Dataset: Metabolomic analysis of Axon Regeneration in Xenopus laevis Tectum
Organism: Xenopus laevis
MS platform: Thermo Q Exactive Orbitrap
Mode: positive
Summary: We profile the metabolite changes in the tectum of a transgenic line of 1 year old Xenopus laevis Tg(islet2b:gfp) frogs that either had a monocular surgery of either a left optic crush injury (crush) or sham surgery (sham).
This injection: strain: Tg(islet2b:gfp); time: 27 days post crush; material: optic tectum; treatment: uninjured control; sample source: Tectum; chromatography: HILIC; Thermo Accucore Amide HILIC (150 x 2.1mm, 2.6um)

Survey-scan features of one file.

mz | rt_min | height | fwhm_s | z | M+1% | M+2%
355.2812 | 14.28 | 1.9e5 | 7 | - | - | -
403.1926 | 14.28 | 1.9e5 | 7 | - | - | -
363.1408 | 14.28 | 1.9e5 | 7 | - | - | -
713.4434 | 14.28 | 1.9e5 | 8 | - | - | -
148.1240 | 14.28 | 1.9e5 | 6 | - | - | -
380.2131 | 14.28 | 1.9e5 | 6 | - | - | -
428.3364 | 14.28 | 1.9e5 | 6 | - | - | -
516.3887 | 14.28 | 1.9e5 | 7 | - | - | -
168.1129 | 14.28 | 1.9e5 | 5 | - | - | -
511.0850 | 14.28 | 1.8e5 | 6 | - | - | -
329.3156 | 14.28 | 1.8e5 | 5 | - | - | -
114.0664 | 14.28 | 1.8e5 | 3 | - | - | -
216.1955 | 14.28 | 1.8e5 | 6 | - | - | -
160.1694 | 14.28 | 1.8e5 | 6 | - | - | -
234.1848 | 14.28 | 1.8e5 | 6 | - | - | -
315.1774 | 14.28 | 1.8e5 | 4 | - | - | -
156.1745 | 14.28 | 1.8e5 | 7 | - | - | -
212.2007 | 14.28 | 1.8e5 | 4 | - | - | -
757.4695 | 14.28 | 1.7e5 | 5 | - | - | -
200.2370 | 14.28 | 1.7e5 | 3 | - | - | -
87.7166 | 14.28 | 1.7e5 | 5 | - | - | -
299.1824 | 14.28 | 1.7e5 | 9 | - | - | -
372.2585 | 14.28 | 1.7e5 | 7 | - | - | -
382.1923 | 14.28 | 1.7e5 | 7 | - | - | -
286.2735 | 14.28 | 1.7e5 | 5 | - | - | -
789.4717 | 14.28 | 1.7e5 | 8 | - | - | -
342.3361 | 14.30 | 4.1e5 | 3 | 1 | 33 | -
497.2351 | 14.30 | 3.1e5 | 5 | - | - | -
279.0925 | 14.41 | 2.0e6 | 3 | 1 | 19 | -
332.3300 | 14.41 | 1.8e6 | 4 | 1 | 25 | 3
352.1813 | 14.41 | 1.6e6 | 3 | 1 | 24 | -
167.1538 | 14.41 | 1.4e6 | 3 | 1 | 11 | 4
282.3146 | 14.41 | 1.4e6 | 4 | 1 | 22 | 5
146.1172 | 14.41 | 1.4e6 | 4 | 1 | 9 | -
304.2989 | 14.41 | 1.3e6 | 4 | 1 | 22 | -
83.0608 | 14.41 | 1.3e6 | 4 | 1 | 5 | -
88.1124 | 14.41 | 1.2e6 | 4 | 1 | 5 | -
111.0917 | 14.41 | 1.2e6 | 3 | 1 | 4 | -
105.1105 | 14.41 | 1.1e6 | 4 | 1 | 3 | -
273.1663 | 14.41 | 1.1e6 | 4 | 1 | 12 | -
300.3251 | 14.41 | 9.7e5 | 4 | 1 | 20 | -
324.1502 | 14.41 | 9.2e5 | 5 | 1 | 21 | -
256.2991 | 14.41 | 7.8e5 | 4 | 1 | 17 | -
125.1072 | 14.41 | 7.4e5 | 3 | 1 | 8 | -
132.1017 | 14.41 | 7.1e5 | 4 | - | - | -
296.2939 | 14.41 | 5.8e5 | 4 | 1 | 24 | -
102.1279 | 14.41 | 5.8e5 | 3 | 1 | 7 | -
217.1041 | 14.41 | 5.7e5 | 3 | 1 | 9 | -
203.1749 | 14.41 | 5.4e5 | 4 | 1 | 13 | -
263.0881 | 14.41 | 5.1e5 | 4 | 1 | 17 | -
118.1226 | 14.41 | 4.7e5 | 4 | 1 | 11 | -
313.1975 | 14.41 | 4.6e5 | 4 | 1 | 15 | -
360.3613 | 14.41 | 4.5e5 | 4 | 1 | 25 | -
353.1442 | 14.41 | 4.5e5 | 3 | 1 | 34 | -
130.1588 | 14.41 | 4.2e5 | 3 | - | - | -
139.1226 | 14.41 | 4.0e5 | 3 | 1 | 6 | -
337.1453 | 14.41 | 3.5e5 | 5 | - | - | -
312.2887 | 14.41 | 3.3e5 | 4 | 1 | 22 | -
116.1070 | 14.41 | 3.2e5 | 4 | 1 | 8 | -
532.3828 | 14.41 | 3.1e5 | 4 | 1 | 25 | -
153.1382 | 14.41 | 3.1e5 | 4 | 1 | 11 | -
100.1123 | 14.41 | 2.9e5 | 3 | - | - | -
261.1301 | 14.41 | 2.9e5 | 5 | - | - | -
126.1276 | 14.41 | 2.8e5 | 4 | - | - | -
193.1331 | 14.41 | 2.8e5 | 5 | - | - | -
346.3093 | 14.41 | 2.8e5 | 4 | - | - | -
141.1383 | 14.41 | 2.7e5 | 5 | - | - | -
196.2055 | 14.41 | 2.7e5 | 3 | 1 | 14 | -
118.0862 | 14.41 | 2.6e5 | 4 | - | - | -
597.3380 | 14.41 | 2.6e5 | 4 | 1 | 27 | -
240.1798 | 14.41 | 2.5e5 | 4 | - | - | -
318.2781 | 14.41 | 2.5e5 | 5 | 1 | 18 | -
305.1561 | 14.41 | 2.5e5 | 5 | - | - | -
119.1178 | 14.41 | 2.4e5 | 5 | - | - | -
620.4350 | 14.41 | 2.4e5 | 5 | 1 | 33 | -
255.1559 | 14.41 | 2.4e5 | 5 | - | - | -
576.4089 | 14.41 | 2.4e5 | 5 | 1 | 37 | -
277.1132 | 14.41 | 2.3e5 | 5 | 1 | 21 | -
664.4609 | 14.41 | 2.3e5 | 5 | 1 | 21 | -
553.3119 | 14.41 | 2.2e5 | 4 | 1 | 34 | -
308.2422 | 14.41 | 2.2e5 | 3 | - | - | -
296.2423 | 14.41 | 2.2e5 | 5 | - | - | -
87.0920 | 14.41 | 2.2e5 | 4 | - | - | -
641.3640 | 14.41 | 2.1e5 | 5 | 1 | 38 | -
182.1899 | 14.41 | 2.0e5 | 3 | 1 | 16 | -
155.1441 | 14.41 | 2.0e5 | 4 | - | - | -
280.2989 | 14.41 | 1.9e5 | 5 | - | - | -
270.2783 | 14.41 | 1.9e5 | 5 | 1 | 20 | -
318.2912 | 14.41 | 1.9e5 | 5 | - | - | -
314.3043 | 14.41 | 1.9e5 | 4 | - | - | -
331.2079 | 14.41 | 1.8e5 | 5 | 1 | 15 | -
114.1277 | 14.41 | 1.8e5 | 5 | - | - | -
493.3120 | 14.41 | 1.7e5 | 5 | - | - | -
144.9818 | 14.42 | 7.6e5 | 4 | - | - | -
146.9800 | 14.42 | 3.2e5 | 4 | - | - | -
88.1124 | 14.56 | 2.6e5 | 6 | - | - | -
83.0608 | 14.58 | 1.4e6 | 4 | 1 | 3 | -
79.9902 | 14.58 | 1.2e6 | 4 | - | - | -
298.3095 | 14.58 | 9.6e5 | 4 | 1 | 19 | -
332.3300 | 14.58 | 8.1e5 | 4 | 1 | 24 | 2
279.0924 | 14.58 | 7.0e5 | 4 | 1 | 15 | -
282.3146 | 14.58 | 7.0e5 | 4 | 1 | 20 | 7
352.1813 | 14.58 | 6.1e5 | 4 | 1 | 25 | -
167.1538 | 14.58 | 5.7e5 | 4 | 1 | 10 | 4
146.1172 | 14.58 | 5.7e5 | 3 | 1 | 7 | -
304.2988 | 14.58 | 5.5e5 | 4 | 1 | 26 | 4
300.3251 | 14.58 | 4.6e5 | 4 | 1 | 13 | -
273.1663 | 14.58 | 4.0e5 | 4 | 1 | 12 | -
324.1501 | 14.58 | 3.7e5 | 4 | 1 | 25 | -
132.1016 | 14.58 | 3.3e5 | 4 | 1 | 5 | 5
75.1003 | 14.58 | 3.0e5 | 4 | - | - | -
256.2990 | 14.58 | 3.0e5 | 4 | 1 | 29 | -
125.1072 | 14.58 | 2.9e5 | 4 | 1 | 6 | -
217.1040 | 14.58 | 2.8e5 | 4 | 1 | 7 | -
296.2939 | 14.58 | 2.8e5 | 4 | 1 | 17 | -
87.1001 | 14.58 | 2.6e5 | 4 | - | - | -
203.1749 | 14.58 | 2.5e5 | 4 | 1 | 9 | -
87.0920 | 14.58 | 2.4e5 | 4 | - | - | -
100.1123 | 14.58 | 2.2e5 | 3 | - | - | -
353.1441 | 14.58 | 2.2e5 | 4 | 1 | 29 | -
360.3612 | 14.58 | 2.1e5 | 4 | 1 | 21 | -
118.1226 | 14.58 | 2.1e5 | 4 | - | - | -
97.0763 | 14.58 | 2.1e5 | 3 | - | - | -
121.0162 | 14.58 | 1.8e5 | 4 | - | - | -
263.0881 | 14.58 | 1.8e5 | 4 | 1 | 24 | -
304.2990 | 14.67 | 2.1e6 | 4 | 1 | 20 | 2
273.1664 | 14.67 | 1.9e6 | 4 | 1 | 14 | -
132.1017 | 14.67 | 1.6e6 | 4 | 1 | 7 | 6
300.3253 | 14.67 | 1.6e6 | 4 | 1 | 21 | -
256.2991 | 14.67 | 1.5e6 | 4 | 1 | 15 | -
125.1072 | 14.67 | 1.4e6 | 4 | 1 | 6 | -
324.1503 | 14.67 | 1.4e6 | 4 | 1 | 22 | -
217.1042 | 14.67 | 1.2e6 | 5 | 1 | 7 | -
203.1750 | 14.67 | 1.2e6 | 3 | 1 | 10 | -
296.2940 | 14.67 | 9.4e5 | 4 | 1 | 22 | -
263.0882 | 14.67 | 9.1e5 | 4 | 1 | 21 | 5
87.1002 | 14.67 | 9.0e5 | 3 | - | - | -
215.1249 | 14.67 | 8.4e5 | 3 | 1 | 13 | -
97.0763 | 14.67 | 8.3e5 | 3 | - | - | -
353.1443 | 14.67 | 8.1e5 | 4 | 1 | 29 | -
144.9818 | 14.67 | 8.0e5 | 4 | - | - | -
118.1226 | 14.67 | 8.0e5 | 4 | 1 | 11 | -
360.3614 | 14.67 | 7.8e5 | 4 | 1 | 28 | -
100.1123 | 14.67 | 7.5e5 | 4 | 1 | 7 | -
116.1070 | 14.67 | 7.4e5 | 4 | 1 | 5 | -
139.1227 | 14.67 | 7.0e5 | 4 | 1 | 7 | -
313.1976 | 14.67 | 7.0e5 | 5 | 1 | 15 | -
153.1383 | 14.67 | 6.9e5 | 5 | 1 | 10 | -
130.1589 | 14.67 | 6.3e5 | 4 | 1 | 10 | -
312.2888 | 14.67 | 6.0e5 | 4 | 1 | 21 | -
126.1276 | 14.67 | 5.7e5 | 4 | 1 | 2 | -
337.1455 | 14.67 | 5.7e5 | 4 | 1 | 17 | -
118.0863 | 14.67 | 5.5e5 | 4 | - | - | -
261.1302 | 14.67 | 5.2e5 | 4 | 1 | 14 | -
196.2055 | 14.67 | 5.0e5 | 4 | 1 | 15 | -
119.1179 | 14.67 | 5.0e5 | 5 | - | - | -
193.1332 | 14.67 | 4.6e5 | 4 | 1 | 13 | -
305.1562 | 14.67 | 4.4e5 | 4 | 1 | 13 | -
141.1383 | 14.67 | 4.4e5 | 5 | - | - | -
277.1133 | 14.67 | 4.2e5 | 4 | 1 | 22 | -
346.3095 | 14.67 | 4.2e5 | 4 | 1 | 28 | -
255.1560 | 14.67 | 4.1e5 | 3 | 1 | 13 | -
146.9800 | 14.67 | 3.9e5 | 4 | - | - | -
155.1441 | 14.67 | 3.8e5 | 3 | - | - | -
95.0607 | 14.67 | 3.8e5 | 4 | - | - | -
280.2991 | 14.67 | 3.6e5 | 4 | 1 | 26 | -
114.1278 | 14.67 | 3.5e5 | 4 | - | - | -
240.1799 | 14.67 | 3.5e5 | 4 | - | - | -
532.3831 | 14.67 | 3.5e5 | 4 | 1 | 25 | -
81.0452 | 14.67 | 3.5e5 | 5 | - | - | -
270.2784 | 14.67 | 3.4e5 | 5 | 1 | 21 | -
576.4090 | 14.67 | 3.4e5 | 4 | 1 | 34 | -
182.1900 | 14.67 | 3.3e5 | 4 | 1 | 11 | -
318.2782 | 14.67 | 3.3e5 | 4 | 1 | 23 | 22
158.1536 | 14.67 | 3.3e5 | 4 | - | - | -
620.4351 | 14.67 | 3.3e5 | 4 | 1 | 38 | -
331.2082 | 14.67 | 3.2e5 | 5 | - | - | -
173.0781 | 14.67 | 3.2e5 | 3 | - | - | -
123.0790 | 14.67 | 3.2e5 | 4 | - | - | -
314.3044 | 14.67 | 3.0e5 | 4 | 1 | 19 | -
101.1076 | 14.67 | 2.9e5 | 7 | - | - | -
365.1562 | 14.67 | 2.9e5 | 4 | 1 | 15 | -
308.2423 | 14.67 | 2.8e5 | 5 | 1 | 12 | -
641.3645 | 14.67 | 2.8e5 | 4 | 1 | 53 | -
389.1765 | 14.67 | 2.8e5 | 5 | 1 | 24 | -
94.0654 | 14.67 | 2.7e5 | 3 | - | - | -
664.4615 | 14.67 | 2.7e5 | 4 | 1 | 29 | -
300.2009 | 14.67 | 2.7e5 | 4 | - | - | -
172.1692 | 14.67 | 2.7e5 | 6 | - | - | -
127.1229 | 14.67 | 2.6e5 | 5 | - | - | -
296.2424 | 14.67 | 2.6e5 | 4 | - | - | -
344.2268 | 14.67 | 2.6e5 | 4 | 1 | 14 | -
685.3909 | 14.67 | 2.6e5 | 4 | 1 | 32 | -
205.1906 | 14.67 | 2.6e5 | 4 | - | - | -
233.0780 | 14.67 | 2.5e5 | 5 | - | - | -
108.0809 | 14.67 | 2.5e5 | 4 | - | - | -
250.2007 | 14.67 | 2.5e5 | 4 | - | - | -
318.2913 | 14.67 | 2.5e5 | 4 | 1 | 16 | 52
488.3568 | 14.67 | 2.5e5 | 4 | 1 | 29 | -
509.2863 | 14.67 | 2.5e5 | 4 | 1 | 24 | -
212.1487 | 14.67 | 2.4e5 | 3 | - | - | -
493.3122 | 14.67 | 2.4e5 | 4 | 1 | 26 | -
200.2004 | 14.67 | 2.4e5 | 3 | - | - | -
302.2834 | 14.67 | 2.4e5 | 4 | 1 | 34 | -
391.1923 | 14.67 | 2.4e5 | 5 | 1 | 18 | -
254.2835 | 14.67 | 2.4e5 | 4 | - | - | -
349.1822 | 14.67 | 2.4e5 | 4 | 1 | 16 | -
144.1380 | 14.67 | 2.3e5 | 3 | - | - | -
226.9509 | 14.67 | 2.3e5 | 6 | - | - | -
141.1019 | 14.67 | 2.3e5 | 4 | - | - | -
222.1695 | 14.67 | 2.3e5 | 4 | - | - | -
321.1301 | 14.67 | 2.2e5 | 6 | 1 | 26 | -
156.0418 | 14.67 | 2.2e5 | 4 | - | - | -
186.1848 | 14.67 | 2.1e5 | 4 | - | - | -
251.1847 | 14.67 | 2.1e5 | 4 | - | - | -
409.1822 | 14.67 | 2.0e5 | 4 | - | - | -
195.1223 | 14.67 | 2.0e5 | 3 | - | - | -
371.0912 | 14.67 | 2.0e5 | 4 | 1 | 31 | -
388.2530 | 14.67 | 1.9e5 | 5 | - | - | -
117.1023 | 14.67 | 1.9e5 | 5 | - | - | -
277.1041 | 14.67 | 1.9e5 | 4 | - | - | -
294.2783 | 14.67 | 1.9e5 | 4 | - | - | -
348.3251 | 14.67 | 1.9e5 | 6 | - | - | -
122.0964 | 14.67 | 1.9e5 | 5 | - | - | -
140.0679 | 14.67 | 1.8e5 | 4 | - | - | -
310.2732 | 14.67 | 1.8e5 | 5 | - | - | -
214.2160 | 14.67 | 1.8e5 | 4 | - | - | -
228.2681 | 14.67 | 1.8e5 | 6 | - | - | -
83.0608 | 14.69 | 2.0e6 | 4 | 1 | 5 | -
597.3383 | 14.69 | 3.9e5 | 4 | 1 | 35 | -
553.3123 | 14.69 | 3.1e5 | 4 | 1 | 39 | -
330.3146 | 14.69 | 1.9e5 | 4 | 1 | 33 | -
79.9902 | 14.70 | 2.1e6 | 5 | 1 | 2 | 8
87.0921 | 14.70 | 6.6e5 | 4 | - | - | -
121.0162 | 14.70 | 4.1e5 | 4 | - | - | -
708.4875 | 14.70 | 2.1e5 | 5 | 1 | 40 | -
115.1230 | 14.70 | 1.7e5 | 4 | - | - | -
89.1158 | 14.76 | 2.4e5 | 4 | - | - | -
104.1097 | 14.76 | 2.0e5 | 7 | - | - | -
74.0969 | 14.86 | 7.0e5 | 8 | - | - | -
86.0968 | 14.95 | 1.6e6 | 4 | - | - | -
74.0971 | 14.96 | 8.0e5 | 4 | - | - | -
352.1816 | 14.98 | 2.1e6 | 3 | 1 | 23 | -
273.1665 | 14.98 | 2.1e6 | 3 | 1 | 12 | -
300.3254 | 14.98 | 2.0e6 | 3 | 1 | 20 | -
256.2992 | 14.98 | 1.7e6 | 3 | 1 | 18 | -
125.1073 | 14.98 | 1.5e6 | 3 | 1 | 7 | -
217.1043 | 14.98 | 1.4e6 | 3 | - | - | -
324.1504 | 14.98 | 1.3e6 | 3 | 1 | 20 | -
263.0883 | 14.98 | 1.2e6 | 3 | 1 | 19 | -
296.2941 | 14.98 | 1.1e6 | 3 | - | - | -
353.1445 | 14.98 | 1.1e6 | 3 | 1 | 25 | -
203.1751 | 14.98 | 1.0e6 | 3 | - | - | -
118.1227 | 14.98 | 9.6e5 | 3 | - | - | -
114.1108 | 14.98 | 9.2e5 | 3 | - | - | -
144.9819 | 14.98 | 8.9e5 | 4 | - | - | -
360.3615 | 14.98 | 8.5e5 | 3 | 1 | 29 | -
139.1227 | 14.98 | 8.4e5 | 3 | - | - | -
153.1384 | 14.98 | 8.0e5 | 3 | - | - | -
313.1977 | 14.98 | 7.7e5 | 4 | 1 | 18 | -
116.1071 | 14.98 | 7.4e5 | 3 | - | - | -
130.1589 | 14.98 | 7.1e5 | 3 | - | - | -
261.1303 | 14.98 | 6.8e5 | 3 | - | - | -
312.2889 | 14.98 | 6.5e5 | 3 | - | - | -
126.1277 | 14.98 | 6.3e5 | 3 | - | - | -
215.1250 | 14.98 | 6.3e5 | 4 | 1 | 9 | -
141.1384 | 14.98 | 5.8e5 | 3 | - | - | -
597.3387 | 14.98 | 5.7e5 | 3 | - | - | -
119.1179 | 14.98 | 5.6e5 | 3 | - | - | -
118.0863 | 14.98 | 5.6e5 | 4 | - | - | -
277.1134 | 14.98 | 5.5e5 | 3 | 1 | 22 | -
305.1563 | 14.98 | 5.5e5 | 3 | - | - | -
346.3097 | 14.98 | 5.5e5 | 3 | - | - | -
553.3125 | 14.98 | 4.9e5 | 3 | - | - | -
146.9801 | 14.98 | 4.8e5 | 4 | - | - | -
337.1456 | 14.98 | 4.6e5 | 3 | - | - | -
196.2056 | 14.98 | 4.6e5 | 3 | 1 | 15 | -
641.3647 | 14.98 | 4.5e5 | 3 | 1 | 38 | -
576.4093 | 14.98 | 4.2e5 | 3 | 1 | 27 | -
532.3832 | 14.98 | 4.2e5 | 3 | 1 | 29 | -
158.1537 | 14.98 | 4.1e5 | 4 | - | - | -
270.2785 | 14.98 | 4.1e5 | 3 | - | - | -
365.1564 | 14.98 | 4.1e5 | 3 | - | - | -
193.1332 | 14.98 | 4.0e5 | 3 | - | - | -
314.3045 | 14.98 | 4.0e5 | 3 | 1 | 17 | -
155.1442 | 14.98 | 4.0e5 | 3 | - | - | -
318.2784 | 14.98 | 4.0e5 | 3 | - | - | -
620.4354 | 14.98 | 4.0e5 | 3 | 1 | 36 | -
255.1561 | 14.98 | 3.9e5 | 4 | - | - | -
331.2083 | 14.98 | 3.9e5 | 3 | - | - | -
280.2993 | 14.98 | 3.9e5 | 3 | - | - | -
321.1303 | 14.98 | 3.4e5 | 3 | - | - | -
318.2914 | 14.98 | 3.4e5 | 3 | - | - | -
172.1693 | 14.98 | 3.3e5 | 3 | - | - | -
509.2865 | 14.98 | 3.2e5 | 3 | - | - | -
493.3124 | 14.98 | 3.1e5 | 3 | - | - | -
685.3909 | 14.98 | 3.1e5 | 3 | 1 | 40 | -
141.1020 | 14.98 | 3.1e5 | 3 | - | - | -
233.0781 | 14.98 | 3.1e5 | 4 | - | - | -
182.1900 | 14.98 | 3.0e5 | 4 | - | - | -
349.1824 | 14.98 | 3.0e5 | 3 | - | - | -
127.1229 | 14.98 | 2.9e5 | 3 | - | - | -
147.1206 | 14.98 | 2.8e5 | 3 | - | - | -
277.1042 | 14.98 | 2.8e5 | 3 | - | - | -
664.4615 | 14.98 | 2.8e5 | 4 | - | - | -
391.1924 | 14.98 | 2.8e5 | 3 | - | - | -
226.9510 | 14.98 | 2.8e5 | 4 | - | - | -
308.2423 | 14.98 | 2.7e5 | 4 | 1 | 17 | -
186.1849 | 14.98 | 2.7e5 | 3 | - | - | -
344.2271 | 14.98 | 2.7e5 | 4 | - | - | -
389.1767 | 14.98 | 2.7e5 | 3 | - | - | -
240.1800 | 14.98 | 2.6e5 | 3 | - | - | -
114.1278 | 14.98 | 2.6e5 | 3 | - | - | -
144.1381 | 14.98 | 2.5e5 | 3 | - | - | -
302.2835 | 14.98 | 2.5e5 | 3 | - | - | -
256.1748 | 14.98 | 2.5e5 | 4 | - | - | -
254.2836 | 14.98 | 2.5e5 | 3 | - | - | -
160.1330 | 14.98 | 2.4e5 | 3 | - | - | -
371.0914 | 14.98 | 2.4e5 | 3 | - | - | -
708.4878 | 14.98 | 2.4e5 | 3 | - | - | -
122.0965 | 14.98 | 2.3e5 | 3 | - | - | -
488.3570 | 14.98 | 2.2e5 | 3 | 1 | 38 | -
388.2532 | 14.98 | 2.2e5 | 3 | - | - | -
117.1023 | 14.98 | 2.1e5 | 3 | - | - | -
296.2425 | 14.98 | 2.0e5 | 3 | - | - | -
537.3386 | 14.98 | 2.0e5 | 3 | - | - | -
729.4169 | 14.98 | 2.0e5 | 3 | - | - | -
294.2785 | 14.98 | 2.0e5 | 3 | - | - | -
212.1488 | 14.98 | 1.9e5 | 4 | - | - | -
214.2161 | 14.98 | 1.9e5 | 3 | - | - | -
348.3253 | 14.98 | 1.9e5 | 3 | - | - | -
387.0862 | 14.98 | 1.9e5 | 4 | - | - | -
228.2682 | 14.98 | 1.8e5 | 3 | - | - | -
250.2008 | 14.98 | 1.8e5 | 3 | - | - | -
449.2862 | 14.98 | 1.8e5 | 3 | - | - | -
116.1435 | 14.98 | 1.7e5 | 3 | - | - | -
173.0782 | 14.98 | 1.7e5 | 4 | - | - | -
